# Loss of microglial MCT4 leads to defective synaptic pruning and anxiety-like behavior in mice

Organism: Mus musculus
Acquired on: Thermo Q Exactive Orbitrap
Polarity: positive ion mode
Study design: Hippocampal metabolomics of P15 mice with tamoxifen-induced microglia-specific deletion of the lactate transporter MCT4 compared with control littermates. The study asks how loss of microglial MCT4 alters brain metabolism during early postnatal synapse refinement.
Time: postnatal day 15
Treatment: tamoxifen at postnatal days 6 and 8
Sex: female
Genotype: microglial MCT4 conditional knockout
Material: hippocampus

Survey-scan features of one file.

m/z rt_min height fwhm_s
87.173 3.37 1.4e3 2
778.537 3.38 2.7e3 20
103.955 3.39 5.6e4 3
336.326 3.39 9.9e3 2
770.511 3.39 6.3e3 11
298.347 3.39 6.1e3 6
550.629 3.39 6.1e3 9
173.079 3.39 5.4e3 4
849.559 3.39 4.8e3 6
284.332 3.39 4.8e3 7
93.057 3.39 3.4e3 11
823.528 3.39 3.1e3 20
381.330 3.39 3.0e3 12
896.540 3.39 3.0e3 20
790.623 3.39 2.5e3 14
81.505 3.39 2.3e3 9
847.546 3.39 2.3e3 5
860.614 3.39 2.1e3 8
125.083 3.39 2.0e3 18
840.559 3.39 1.8e3 5
394.875 3.39 1.6e3 11
234.170 3.39 1.6e3 10
84.395 3.39 1.4e3 4
170.097 3.40 3.3e5 6
153.139 3.40 2.6e5 4
113.071 3.40 7.4e4 4
80.948 3.40 4.0e4 3
105.954 3.40 2.6e4 7
798.542 3.40 2.3e4 6
144.977 3.40 1.6e4 8
194.118 3.40 1.3e4 15
230.248 3.40 9.3e3 10
84.619 3.40 8.7e3 6
146.975 3.40 7.0e3 7
87.062 3.40 6.7e3 4
744.554 3.40 6.1e3 6
256.152 3.40 4.5e3 7
81.393 3.40 4.5e3 4
775.544 3.40 3.4e3 6
89.393 3.40 3.1e3 7
89.617 3.40 2.6e3 5
502.293 3.40 2.4e3 8
92.508 3.40 2.4e3 9
84.284 3.40 2.4e3 10
230.140 3.40 2.0e3 8
229.137 3.40 2.0e3 7
342.861 3.40 2.0e3 4
137.071 3.40 1.7e3 6
103.131 3.40 1.5e3 5
483.076 3.41 3.7e4 3
467.102 3.41 2.0e4 3
144.989 3.41 1.3e4 2
146.987 3.41 5.7e3 6
462.147 3.41 4.0e3 3
132.987 3.41 3.2e3 11
146.988 3.41 2.8e3 2
842.525 3.41 2.7e3 4
90.177 3.41 2.6e3 7
286.311 3.41 2.2e3 7
406.330 3.41 2.1e3 6
75.055 3.41 2.0e3 5
252.175 3.41 2.0e3 9
611.186 3.41 1.9e3 5
326.887 3.41 1.9e3 6
89.729 3.41 1.8e3 11
224.128 3.41 1.8e3 14
88.068 3.41 1.7e3 18
814.628 3.41 1.7e3 4
178.123 3.41 1.4e3 9
84.057 3.42 8.9e3 4
288.290 3.42 2.8e3 6
176.092 3.42 4.1e3 14
684.204 3.42 2.5e3 11
132.102 3.42 2.4e3 17
284.910 3.42 1.7e3 5
228.233 3.42 1.6e3 8
69.045 3.43 3.1e5 7
104.107 3.43 5.3e4 2
114.066 3.43 4.6e4 4
86.097 3.43 3.0e4 4
89.069 3.43 2.1e4 3
140.082 3.43 1.9e4 2
179.093 3.43 1.7e4 2
120.056 3.43 4.1e3 5
149.083 3.43 3.1e3 2
176.056 3.43 1.6e3 4
74.071 3.44 3.5e4 3
148.936 3.44 6.6e3 8
294.939 3.44 6.2e3 10
124.923 3.44 5.0e3 9
81.988 3.44 2.7e3 21
136.048 3.44 2.5e3 27
227.955 3.44 2.3e3 13
177.147 3.44 1.8e3 8
99.092 3.44 1.4e3 5
90.977 3.47 2.0e5 23
105.046 3.47 8.0e3 10
780.046 3.47 2.6e3 14
90.091 3.47 2.1e3 11
96.922 3.47 1.9e3 4
150.933 3.47 1.6e3 8
137.071 3.47 1.6e3 4
65.013 3.47 1.5e3 4
821.530 3.48 6.0e3 4
218.920 3.48 3.8e3 10
876.570 3.48 3.5e3 6
801.550 3.48 2.5e3 6
718.574 3.48 2.3e3 5
90.055 3.48 1.6e3 4
304.285 3.48 1.4e3 4
170.097 3.48 2.7e5 4
103.955 3.48 7.7e4 6
796.526 3.48 5.3e3 7
771.514 3.48 4.3e3 2
866.529 3.48 4.3e3 12
372.233 3.48 4.2e3 9
832.077 3.48 3.8e3 6
874.551 3.48 3.7e3 4
362.927 3.48 3.7e3 6
342.861 3.48 2.9e3 4
817.057 3.48 2.1e3 6
89.393 3.48 2.1e3 4
442.797 3.48 1.9e3 3
70.048 3.49 1.2e4 17
83.058 3.49 8.7e3 4
174.938 3.49 2.0e3 7
708.545 3.49 1.7e3 3
133.007 3.49 1.5e3 5
855.572 3.51 3.4e3 17
89.506 3.52 1.9e3 6
153.139 3.53 3.0e5 11
105.954 3.53 4.1e4 6
144.977 3.53 2.4e4 10
145.980 3.53 2.4e4 10
144.988 3.53 1.8e4 5
898.554 3.53 3.5e3 12
797.529 3.53 2.8e3 9
767.542 3.53 2.6e3 13
105.048 3.53 2.3e3 8
81.617 3.53 1.8e3 17
159.028 3.53 1.8e3 3
81.505 3.53 1.7e3 3
103.955 3.54 9.4e4 9
147.984 3.54 5.7e4 12
144.977 3.54 2.6e4 11
147.978 3.54 1.1e4 11
87.062 3.54 6.5e3 7
800.546 3.54 5.7e3 4
844.527 3.54 5.5e3 6
846.541 3.54 4.5e3 4
816.554 3.54 3.1e3 18
89.617 3.54 2.7e3 8
89.393 3.54 2.4e3 5
292.845 3.54 2.3e3 9
252.175 3.54 2.1e3 9
394.875 3.54 1.7e3 6
86.060 3.54 1.7e3 5
190.159 3.54 1.6e3 4
102.091 3.55 2.4e4 3
789.527 3.55 3.8e3 7
810.505 3.55 3.0e3 9
226.159 3.55 2.6e3 16
120.081 3.55 1.9e3 5
413.267 3.55 1.9e3 2
90.055 3.55 1.5e3 13
81.045 3.56 1.7e5 2
113.071 3.56 1.1e5 15
100.063 3.56 6.1e4 4
99.055 3.56 6.0e4 3
393.298 3.56 5.3e4 2
85.040 3.56 4.7e4 2
140.082 3.56 4.2e4 2
86.097 3.56 3.8e4 4
95.061 3.56 2.5e4 2
72.068 3.56 2.3e4 4
179.093 3.56 1.6e4 2
98.071 3.56 1.4e4 2
371.316 3.56 1.1e4 2
120.056 3.56 7.4e3 3
118.123 3.56 7.0e3 3
94.053 3.56 3.9e3 3
121.966 3.56 3.4e3 11
79.029 3.56 3.4e3 4
154.136 3.56 3.0e3 9
149.082 3.56 3.0e3 2
103.952 3.56 1.9e3 17
74.071 3.57 6.9e4 3
114.066 3.57 6.0e4 4
122.925 3.57 3.5e4 8
79.990 3.57 3.2e4 8
206.886 3.57 6.0e3 16
152.022 3.57 6.0e3 4
122.547 3.57 5.6e3 2
146.988 3.57 5.2e3 6
344.201 3.57 2.9e3 8
326.887 3.57 2.4e3 7
87.055 3.57 2.4e3 4
84.731 3.57 1.7e3 11
154.145 3.57 1.7e3 4
144.963 3.57 1.6e3 9
